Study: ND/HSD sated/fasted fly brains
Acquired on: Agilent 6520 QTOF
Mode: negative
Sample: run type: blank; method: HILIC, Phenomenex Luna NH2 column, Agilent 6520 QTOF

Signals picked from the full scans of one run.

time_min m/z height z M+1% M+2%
23.87 381.906 7.3e2 - - -
23.89 343.995 9.7e2 - - -
23.89 157.123 9.0e2 - - -
23.89 332.891 5.4e2 - - -
23.89 317.893 5.1e2 - - -
23.90 276.933 7.3e2 - - -
23.90 235.922 6.5e2 - - -
23.90 942.714 6.1e2 - - -
23.94 194.901 7.7e2 - - -
23.95 479.971 1.1e3 - - -
23.95 168.962 8.6e2 - - -
23.95 275.884 6.9e2 - - -
23.95 778.780 5.4e2 - - -
23.95 787.761 5.3e2 - - -
23.97 808.115 7.3e2 - - -
23.99 681.793 1.0e3 - - -
23.99 176.047 9.5e2 - - -
23.99 208.070 7.6e2 - - -
23.99 691.980 7.5e2 - - -
23.99 191.019 5.6e2 - - -
23.99 452.815 5.2e2 - - -
23.99 176.981 5.2e2 - - -
24.00 330.910 1.1e3 - - -
24.02 403.556 1.1e3 2 40 -
24.02 150.940 7.9e2 - - -
24.02 598.821 7.1e2 - - -
24.02 516.799 7.0e2 - - -
24.02 400.859 6.1e2 - - -
24.02 863.744 5.5e2 - - -
24.04 559.931 8.4e2 - - -
24.04 252.924 8.2e2 - - -
24.05 175.955 5.4e2 - - -
24.07 538.805 5.7e2 - - -
24.09 372.862 1.2e3 1 34 80
24.09 254.904 1.1e3 - - -
24.09 255.233 9.4e2 - - -
24.09 134.972 8.9e2 - - -
24.09 761.761 8.4e2 - - -
24.09 176.044 8.0e2 - - -
24.09 581.814 7.8e2 - - -
24.09 543.847 5.9e2 - - -
24.09 143.109 5.5e2 - - -
24.09 968.711 5.2e2 - - -
24.10 353.859 1.1e3 - - -
24.10 176.933 7.9e2 - - -
24.10 199.000 6.9e2 - - -
24.10 372.970 5.6e2 - - -
24.10 459.831 5.4e2 - - -
24.10 177.042 5.3e2 - - -
24.12 337.064 7.2e2 - - -
24.12 319.888 6.1e2 - - -
24.12 708.774 5.7e2 - - -
24.12 736.774 5.3e2 - - -
24.14 314.899 1.1e3 - - -
24.14 339.900 1.0e3 - - -
24.14 1030.014 9.8e2 - - -
24.14 582.817 5.6e2 - - -
24.15 595.794 8.9e2 - - -
24.15 551.818 7.1e2 - - -
24.17 191.017 6.1e2 - - -
24.17 674.792 5.3e2 - - -
24.19 272.882 1.2e3 - - -
24.19 252.921 9.7e2 - - -
24.19 812.751 7.2e2 - - -
24.19 726.786 6.7e2 - - -
24.19 443.022 6.6e2 - - -
24.20 865.741 5.5e2 - - -
24.20 408.823 5.4e2 - - -
24.22 317.895 6.3e2 - - -
24.24 339.894 1.2e3 - - -
24.24 794.731 5.7e2 - - -
24.24 345.006 5.3e2 - - -
24.25 364.890 7.4e2 - - -
24.25 287.915 6.0e2 - - -
24.27 270.928 9.0e2 - - -
24.27 550.768 8.1e2 - - -
24.27 956.978 8.0e2 - - -
24.27 708.778 6.5e2 - - -
24.27 452.824 5.9e2 - - -
24.27 1062.012 5.4e2 - - -
24.27 356.851 5.2e2 - - -
24.27 285.095 5.1e2 - - -
24.29 354.954 8.2e2 - - -
24.29 614.782 5.9e2 - - -
24.29 674.783 5.6e2 - - -
24.30 561.821 5.8e2 - - -
24.30 373.863 5.7e2 - - -
24.32 198.953 8.9e2 - - -
24.32 390.866 6.7e2 - - -
24.32 672.747 5.2e2 - - -
24.34 276.933 7.7e2 - - -
24.34 276.881 7.1e2 - - -
24.34 94.981 5.8e2 - - -
24.34 408.820 5.6e2 - - -
24.35 684.787 8.4e2 - - -
24.35 157.125 6.9e2 - - -
24.35 690.764 5.4e2 - - -
24.37 174.058 5.5e2 - - -
24.39 291.088 1.1e3 - - -
24.39 212.914 9.3e2 - - -
24.39 561.812 7.2e2 - - -
24.39 559.809 6.9e2 - - -
24.39 538.802 6.1e2 - - -
24.40 432.831 8.5e2 - - -
24.40 364.893 6.8e2 - - -
24.40 581.818 6.7e2 - - -
24.40 317.893 6.0e2 - - -
24.42 252.922 7.6e2 - - -
24.42 312.987 7.3e2 - - -
24.42 381.906 6.9e2 - - -
24.42 426.025 5.7e2 - - -
24.42 648.813 5.4e2 - - -
24.42 283.264 5.2e2 - - -
24.45 176.045 1.0e3 - - -
24.45 356.990 5.9e2 - - -
24.45 735.775 5.9e2 - - -
24.45 373.858 5.8e2 - - -
24.47 254.954 8.5e2 - - -
24.47 623.818 7.2e2 - - -
24.47 597.823 6.8e2 - - -
24.47 198.996 6.8e2 - - -
24.47 320.885 5.2e2 - - -
24.49 551.813 6.0e2 - - -
24.50 562.843 6.1e2 - - -
24.50 786.755 5.9e2 - - -
24.52 684.793 7.0e2 - - -
24.52 674.801 5.8e2 - - -
24.55 371.868 1.2e3 - - -
24.55 275.880 9.2e2 - - -
24.55 983.997 7.6e2 - - -
24.55 551.820 6.6e2 - - -
24.55 733.773 5.9e2 - - -
24.55 605.999 5.3e2 - - -
24.55 362.893 5.3e2 - - -
24.57 691.974 8.6e2 - - -
24.57 452.831 7.6e2 - - -
24.57 253.023 7.6e2 - - -
24.57 252.920 7.4e2 - - -
24.57 217.005 6.0e2 - - -
24.57 382.903 5.8e2 - - -
24.59 478.837 7.8e2 - - -
24.59 837.744 7.2e2 - - -
24.59 199.001 6.3e2 - - -
24.59 287.911 5.9e2 - - -
24.60 150.940 1.0e3 - - -
24.60 865.742 6.8e2 - - -
24.60 313.905 6.6e2 - - -
24.60 191.021 5.7e2 - - -
24.62 807.990 5.4e2 - - -
24.64 491.800 5.4e2 - - -
24.65 761.766 8.6e2 - - -
24.65 390.865 5.5e2 - - -
24.67 330.903 1.1e3 - - -
24.67 733.770 7.2e2 - - -
24.67 59.015 6.2e2 - - -
24.69 285.050 1.1e3 - - -
24.69 143.108 7.6e2 - - -
24.69 742.761 6.8e2 - - -
24.70 640.782 9.0e2 - - -
24.70 348.854 8.3e2 - - -
24.70 233.042 7.5e2 - - -
24.70 285.099 6.1e2 - - -
24.70 664.783 5.5e2 - - -
24.72 759.770 1.1e3 - - -
24.72 275.883 7.5e2 - - -
24.72 561.829 5.8e2 - - -
24.72 317.890 5.6e2 - - -
24.74 595.804 1.0e3 - - -
24.74 168.962 7.4e2 - - -
24.75 598.816 6.0e2 - - -
24.75 271.881 5.9e2 - - -
24.77 252.925 8.3e2 - - -
24.77 291.086 8.3e2 - - -
24.77 551.807 6.9e2 - - -
24.77 372.967 6.8e2 - - -
24.77 295.888 6.4e2 - - -
24.77 362.894 5.5e2 - - -
24.79 166.021 1.0e3 - - -
24.79 176.933 9.1e2 - - -
24.79 478.836 7.8e2 - - -
24.79 312.981 7.5e2 - - -
24.79 672.753 6.8e2 - - -
24.80 364.889 1.1e3 - - -
24.80 348.860 6.5e2 - - -
24.80 452.833 5.7e2 - - -
24.82 537.808 9.0e2 - - -
24.82 762.765 7.6e2 - - -
24.82 593.778 7.2e2 - - -
24.82 865.739 5.9e2 - - -
24.84 838.744 9.4e2 - - -
24.84 432.830 8.5e2 - - -
24.84 761.771 8.4e2 - - -
24.84 804.767 7.1e2 1 52 -
24.84 141.016 5.3e2 - - -
24.84 698.773 5.2e2 - - -
24.85 252.921 6.6e2 - - -
24.85 217.002 6.5e2 - - -
24.87 683.789 9.7e2 1 66 -
24.87 255.232 6.7e2 - - -
24.87 561.816 6.7e2 - - -
24.87 317.893 6.1e2 - - -
24.87 318.512 5.5e2 - - -
24.89 354.955 1.0e3 - - -
24.90 254.956 7.0e2 - - -
24.90 177.041 5.9e2 - - -
24.90 624.820 5.7e2 - - -
24.90 538.808 5.5e2 - - -
24.92 374.854 1.2e3 - - -
24.92 623.818 8.2e2 - - -
24.92 313.904 6.7e2 - - -
24.92 551.817 6.0e2 - - -
24.92 271.882 5.6e2 - - -
24.94 356.847 7.6e2 - - -
24.95 417.875 6.3e2 - - -
24.95 362.896 5.5e2 - - -
24.97 276.880 8.3e2 - - -
24.97 742.756 6.9e2 - - -
24.99 157.126 9.7e2 - - -
24.99 538.802 7.4e2 - - -
24.99 198.956 7.2e2 - - -
25.00 253.020 7.5e2 - - -
25.00 604.814 7.4e2 - - -
25.00 337.062 7.3e2 - - -
25.00 837.747 6.7e2 - - -
25.00 198.999 6.7e2 - - -
25.00 356.992 6.2e2 - - -
25.00 648.812 5.9e2 - - -
25.00 175.956 5.7e2 - - -
25.00 400.863 5.4e2 - - -
25.00 296.878 5.3e2 - - -
25.02 408.819 6.7e2 - - -
25.02 94.982 6.0e2 - - -
25.04 658.791 1.2e3 - - -
25.04 272.882 9.4e2 - - -
25.04 684.795 5.9e2 - - -
25.05 512.801 5.2e2 - - -
25.07 114.928 7.8e2 - - -
25.07 983.991 7.3e2 - - -
25.07 150.937 6.3e2 - - -
25.07 603.817 5.9e2 - - -
25.09 400.859 7.5e2 - - -
25.09 708.775 6.7e2 - - -
25.09 561.808 5.2e2 - - -
25.10 285.098 7.0e2 - - -
25.10 717.762 6.6e2 - - -
25.12 176.044 9.1e2 - - -
25.12 683.794 8.0e2 - - -
25.12 864.739 7.8e2 - - -
25.12 318.511 5.2e2 - - -
25.14 621.825 9.3e2 - - -
25.14 516.799 8.3e2 - - -
25.15 1030.014 8.9e2 - - -
25.15 381.904 7.5e2 - - -
25.15 544.843 7.2e2 - - -
25.15 392.852 6.3e2 - - -
25.15 516.848 6.2e2 - - -
25.15 435.083 5.3e2 - - -
25.17 199.001 8.1e2 - - -
25.17 343.998 7.8e2 - - -
25.17 177.043 5.6e2 - - -
25.19 340.894 5.4e2 - - -
25.20 543.846 6.1e2 - - -
25.20 492.799 6.1e2 - - -
25.22 275.883 9.4e2 - - -
25.22 881.025 5.6e2 - - -
25.24 956.976 1.2e3 - - -
25.24 691.977 1.0e3 - - -
25.24 255.233 9.7e2 - - -
25.24 348.860 8.3e2 - - -
25.24 806.232 7.6e2 - - -
25.24 807.995 6.3e2 - - -
25.24 1062.016 6.3e2 - - -
25.24 1042.044 5.9e2 - - -
25.24 171.136 5.3e2 - - -
25.25 684.787 8.0e2 - - -
25.25 356.993 7.1e2 - - -
25.25 674.802 6.8e2 - - -
25.25 839.744 5.9e2 - - -
25.27 291.084 9.2e2 - - -
25.27 271.879 7.6e2 - - -
25.27 521.844 6.4e2 - - -
25.27 664.787 5.5e2 - - -
25.29 681.793 1.2e3 - - -
25.29 392.857 5.7e2 - - -
25.30 155.061 1.1e3 - - -
25.30 208.072 7.6e2 - - -
25.30 698.765 5.2e2 - - -
25.32 612.783 1.2e3 - - -
25.32 348.855 8.3e2 - - -
25.34 285.049 1.1e3 - - -
25.34 614.786 6.2e2 - - -
25.34 381.903 5.6e2 - - -
25.35 1000.930 1.0e3 - - -
25.35 672.749 6.7e2 - - -
25.35 59.015 5.8e2 - - -
25.37 640.782 1.0e3 - - -
25.37 623.824 7.9e2 - - -
25.37 362.893 6.9e2 - - -
25.37 317.891 6.8e2 - - -
25.37 942.720 6.7e2 - - -
25.37 175.953 5.8e2 - - -
25.37 174.058 5.1e2 - - -
25.39 320.886 7.4e2 - - -
25.39 373.862 6.1e2 - - -
25.39 803.764 5.5e2 - - -
25.40 291.086 9.4e2 - - -
25.40 408.827 7.3e2 - - -
25.40 459.830 7.2e2 - - -
25.40 559.808 6.0e2 - - -
25.40 217.005 5.6e2 - - -
25.40 654.760 5.3e2 - - -
25.42 613.787 9.3e2 - - -
25.42 597.821 9.2e2 - - -
25.42 343.997 6.6e2 - - -
25.42 235.919 5.9e2 - - -
25.44 314.894 1.2e3 - - -
25.44 1034.990 1.1e3 - - -
25.44 198.955 1.0e3 - - -
25.44 621.819 9.3e2 - - -
25.44 630.796 8.9e2 1 50 -
25.44 576.821 6.8e2 - - -
25.44 400.859 6.8e2 - - -
25.44 356.994 6.7e2 - - -
25.44 191.021 6.1e2 - - -
25.45 691.971 9.0e2 - - -
25.45 432.834 8.7e2 - - -
25.45 312.984 8.5e2 - - -
25.45 276.883 7.9e2 - - -
25.45 702.799 6.7e2 - - -
25.45 866.736 5.3e2 - - -
25.47 253.021 8.8e2 - - -
25.49 537.809 8.6e2 - - -
25.49 968.012 7.8e2 - - -
25.49 319.890 7.3e2 - - -
25.49 492.800 6.9e2 - - -
25.49 555.816 6.5e2 - - -
25.49 1031.983 6.1e2 - - -
25.49 410.830 5.6e2 - - -
25.49 807.987 5.3e2 - - -
25.49 193.057 5.2e2 - - -
25.49 484.880 5.1e2 - - -
25.50 252.921 8.3e2 - - -
25.50 362.898 6.2e2 - - -
25.50 690.766 6.0e2 - - -
25.52 168.965 7.9e2 - - -
25.52 598.820 6.6e2 - - -
25.54 330.907 1.2e3 - - -
25.54 287.911 7.3e2 - - -
25.54 556.806 5.8e2 - - -
25.54 296.882 5.7e2 - - -
25.55 272.885 1.1e3 - - -
25.55 595.797 1.1e3 - - -
25.55 212.913 1.0e3 - - -
25.55 254.960 8.2e2 - - -
25.55 614.781 5.3e2 - - -
25.55 628.747 5.3e2 - - -
25.55 562.838 5.3e2 - - -
25.57 516.816 7.7e2 - - -
25.57 708.775 7.6e2 - - -
25.59 551.817 1.0e3 - - -
25.59 253.018 9.6e2 - - -
25.59 348.859 7.5e2 - - -
25.59 329.029 5.1e2 - - -
25.60 521.978 7.9e2 - - -
25.60 366.886 6.2e2 - - -
25.62 199.000 1.1e3 - - -
25.62 733.770 7.3e2 - - -
25.62 742.753 6.5e2 - - -
25.62 168.961 6.2e2 - - -
25.64 637.792 9.5e2 - - -
25.65 318.511 8.8e2 - - -
25.65 672.754 8.2e2 - - -
25.65 674.793 6.1e2 - - -
25.69 554.820 9.5e2 - - -
25.69 392.849 6.7e2 - - -
25.69 890.726 5.3e2 - - -
25.70 212.911 9.8e2 - - -
25.70 254.955 8.6e2 - - -
25.70 276.930 7.6e2 - - -
25.70 698.754 6.9e2 - - -
25.72 198.955 7.3e2 - - -
25.72 340.893 6.8e2 - - -
25.74 255.231 7.9e2 - - -
25.75 270.930 1.1e3 - - -
25.75 157.123 1.1e3 - - -
25.75 199.001 9.5e2 - - -
25.75 312.983 8.9e2 - - -
25.75 176.981 6.9e2 - - -
25.75 716.765 6.6e2 - - -
25.77 272.881 1.1e3 - - -
25.77 537.806 9.8e2 - - -
25.77 275.882 9.7e2 - - -
25.77 968.000 9.0e2 - - -
25.77 786.760 7.1e2 - - -
25.77 698.749 7.1e2 - - -
25.77 285.095 6.8e2 - - -
25.77 983.989 6.4e2 - - -
25.77 283.266 6.2e2 - - -
25.79 516.853 7.7e2 - - -
25.79 317.890 7.1e2 - - -
